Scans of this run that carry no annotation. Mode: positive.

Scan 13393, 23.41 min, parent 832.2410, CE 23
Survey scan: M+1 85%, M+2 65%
104.0339=67  124.9989=87  221.0851=103
229.0564=82  239.0953=204  281.0518=105
292.3450=66  293.1476=70  299.0624=228
355.0707=999  359.0303=127  366.6569=74
405.6885=67  409.1145=70  429.0912=90
510.7895=73  623.5225=85  774.2485=80

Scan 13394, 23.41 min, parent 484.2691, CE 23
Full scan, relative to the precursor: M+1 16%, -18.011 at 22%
114.8729=561  155.9852=590  305.0903=542
433.1683=620  484.2748=999

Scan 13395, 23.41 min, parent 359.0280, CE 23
50.6053=842  53.5801=791  56.2925=766
62.0703=790  66.4769=999  133.7941=919
190.9728=842  192.3618=856  232.6922=913
315.3012=848  341.4707=852

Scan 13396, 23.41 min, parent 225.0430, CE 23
55.9969=343  163.7992=293  225.0426=999

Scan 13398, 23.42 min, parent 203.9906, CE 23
131.0531=183  203.9905=999

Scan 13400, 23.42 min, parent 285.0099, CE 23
50.9519=999  273.1645=812

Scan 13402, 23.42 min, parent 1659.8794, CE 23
151.6241=764  316.0715=764  406.1844=739
562.3108=832  647.0580=807  711.7213=817
928.5610=778  1089.5312=999

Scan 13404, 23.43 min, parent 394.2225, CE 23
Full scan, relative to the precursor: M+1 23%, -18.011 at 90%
63.0716=832  177.9803=939  178.9356=999
234.9331=892  294.3608=858  294.9180=728
303.1629=740  305.0061=718  319.3130=871
326.0272=813  327.6907=851

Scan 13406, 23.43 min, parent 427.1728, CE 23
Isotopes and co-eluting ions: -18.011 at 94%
75.8782=197  183.1940=184  317.0534=162
352.3802=179  356.0862=200  427.1721=999

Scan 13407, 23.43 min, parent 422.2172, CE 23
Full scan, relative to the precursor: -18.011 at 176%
55.7715=893  64.7009=999  108.7931=901
118.4082=900  121.7443=935  121.8201=875
127.2629=968  131.5583=843  135.5192=871
135.6537=919  149.5897=896  177.4292=925
192.9834=952  239.0365=862

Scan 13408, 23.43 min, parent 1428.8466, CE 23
205.1239=678  226.9681=795  304.7439=620
333.7072=999  394.3396=648  478.1053=731
500.3062=701  1331.6309=747

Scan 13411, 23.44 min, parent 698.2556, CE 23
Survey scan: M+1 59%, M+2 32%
116.1397=381  221.0844=722  222.2229=402
239.0945=999  295.1041=830  320.0051=409
500.8629=505

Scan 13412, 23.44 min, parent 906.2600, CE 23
107.9672=485  355.0703=985  373.3671=511
429.0896=999

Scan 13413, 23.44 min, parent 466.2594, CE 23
212.2368=676  230.0638=753  337.9227=999
341.3829=638  341.4171=712

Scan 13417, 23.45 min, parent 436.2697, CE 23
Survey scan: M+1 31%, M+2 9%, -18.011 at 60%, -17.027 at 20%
96.7209=819  132.4469=861  141.0968=832
150.3581=941  155.2948=825  241.3402=880
244.7512=929  281.6297=875  349.6805=999

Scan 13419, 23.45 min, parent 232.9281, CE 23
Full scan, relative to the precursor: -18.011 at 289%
70.9378=661  70.9453=689  169.8256=737
232.9285=999

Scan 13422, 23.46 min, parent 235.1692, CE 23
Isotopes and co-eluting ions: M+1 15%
94.0884=9  235.1692=999

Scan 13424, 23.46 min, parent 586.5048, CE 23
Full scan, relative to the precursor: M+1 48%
83.0760=788  121.9382=924  224.0668=999
307.1050=806  394.6783=913

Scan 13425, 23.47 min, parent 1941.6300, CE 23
195.2986=800  203.0703=839  296.6994=904
407.1632=799  656.9376=908  1036.8256=934
1085.8872=982  1850.6799=999

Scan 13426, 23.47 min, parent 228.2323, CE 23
50.0418=197  126.0161=191  161.0280=167
228.2319=999

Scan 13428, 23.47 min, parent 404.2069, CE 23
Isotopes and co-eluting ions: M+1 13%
77.0751=515  97.1058=587  103.9007=519
145.0696=501  145.0768=520  162.0723=564
168.0590=573  202.0656=999  223.2446=550

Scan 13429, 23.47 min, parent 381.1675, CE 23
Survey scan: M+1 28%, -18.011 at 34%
65.9556=84  116.9442=79  324.9591=85
328.6805=81  381.1670=999

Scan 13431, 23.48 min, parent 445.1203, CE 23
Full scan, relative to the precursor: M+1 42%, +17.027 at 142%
134.9908=297  162.1663=266  207.1744=285
306.2113=324  359.0292=999  376.7833=330
429.0876=278

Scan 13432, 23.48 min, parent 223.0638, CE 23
52.3777=143  54.2345=161  54.4882=158
65.1999=159  81.9777=149  96.5597=135
110.8018=134  137.7317=149  138.4776=133
207.0325=194  223.0634=999

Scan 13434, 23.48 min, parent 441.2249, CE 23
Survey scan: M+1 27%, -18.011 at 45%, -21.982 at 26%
64.0630=42  85.9073=50  102.9065=48
158.1820=49  322.0197=45  404.4050=40
441.2243=999

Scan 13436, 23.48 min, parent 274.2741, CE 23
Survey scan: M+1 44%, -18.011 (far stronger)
132.0546=102  157.0731=95  232.7597=106
254.8928=115  274.2740=999

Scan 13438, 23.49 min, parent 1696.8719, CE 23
283.4940=868  312.6987=850  345.4367=728
385.6024=719  398.1476=846  495.9525=999
699.8384=744  1589.4185=879

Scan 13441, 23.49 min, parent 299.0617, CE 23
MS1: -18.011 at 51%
56.0852=402  59.9457=446  250.7536=506
299.0620=999

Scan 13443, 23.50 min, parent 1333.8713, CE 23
142.9225=815  175.0324=901  183.0282=872
224.7838=864  622.2445=876  1079.2319=999

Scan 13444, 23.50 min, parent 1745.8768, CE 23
217.1481=785  949.1104=836  957.6069=999

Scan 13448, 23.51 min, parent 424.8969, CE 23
54.0727=862  82.8918=917  118.0858=902
123.0611=999  203.8895=943  271.8724=926
350.3241=942  384.9710=938

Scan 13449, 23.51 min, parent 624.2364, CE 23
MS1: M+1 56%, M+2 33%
114.8978=765  156.8566=778  200.0452=763
309.9033=971  397.8420=853  423.3878=818
428.6555=911  445.7255=810  508.8468=883
555.6053=999

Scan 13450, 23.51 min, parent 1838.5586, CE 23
220.4141=713  228.0376=997  229.5056=831
307.8827=851  434.7982=968  448.0772=839
465.2038=804  623.1966=802  696.9005=738
712.6949=759  951.5001=786  1131.4310=859
1287.5063=999  1368.6511=820  1694.3826=893

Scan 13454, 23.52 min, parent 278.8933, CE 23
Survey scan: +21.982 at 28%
60.0133=869  89.1006=861  95.9467=820
170.0944=880  216.1914=985  216.7649=999
253.0378=799

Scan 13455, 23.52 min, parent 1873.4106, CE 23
155.7117=897  162.8230=740  163.9906=849
463.7990=855  730.5328=999

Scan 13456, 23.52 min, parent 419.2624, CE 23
55.9067=870  109.1346=934  282.9050=724
323.3308=760  331.6562=755  350.8912=999

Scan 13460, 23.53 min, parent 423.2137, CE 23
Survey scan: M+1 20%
50.9142=91  52.1758=90  63.1553=95
71.0557=87  101.5291=85  423.2141=999

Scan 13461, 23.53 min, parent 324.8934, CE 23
79.0866=606  104.0598=639  202.0899=999
236.0712=658  256.9054=818

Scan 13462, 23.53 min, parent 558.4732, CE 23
65.9614=839  85.0338=999  228.8744=978
293.3364=964  434.1522=896

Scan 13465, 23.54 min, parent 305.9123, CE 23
102.0413=999  120.4210=957  195.4529=882

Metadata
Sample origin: Homo sapiens
MS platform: Thermo Orbitrap Exploris 240
Study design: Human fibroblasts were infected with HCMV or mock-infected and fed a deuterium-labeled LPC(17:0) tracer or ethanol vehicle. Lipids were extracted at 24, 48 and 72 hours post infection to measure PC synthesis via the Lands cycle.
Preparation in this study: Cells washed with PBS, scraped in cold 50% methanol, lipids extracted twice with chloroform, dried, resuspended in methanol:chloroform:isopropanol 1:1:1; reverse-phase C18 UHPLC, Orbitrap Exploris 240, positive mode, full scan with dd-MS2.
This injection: strain: HFF-hTERT fibroblasts; material: cultured fibroblast cells; time: 24 hours post infection; treatment: mock infection
Dataset: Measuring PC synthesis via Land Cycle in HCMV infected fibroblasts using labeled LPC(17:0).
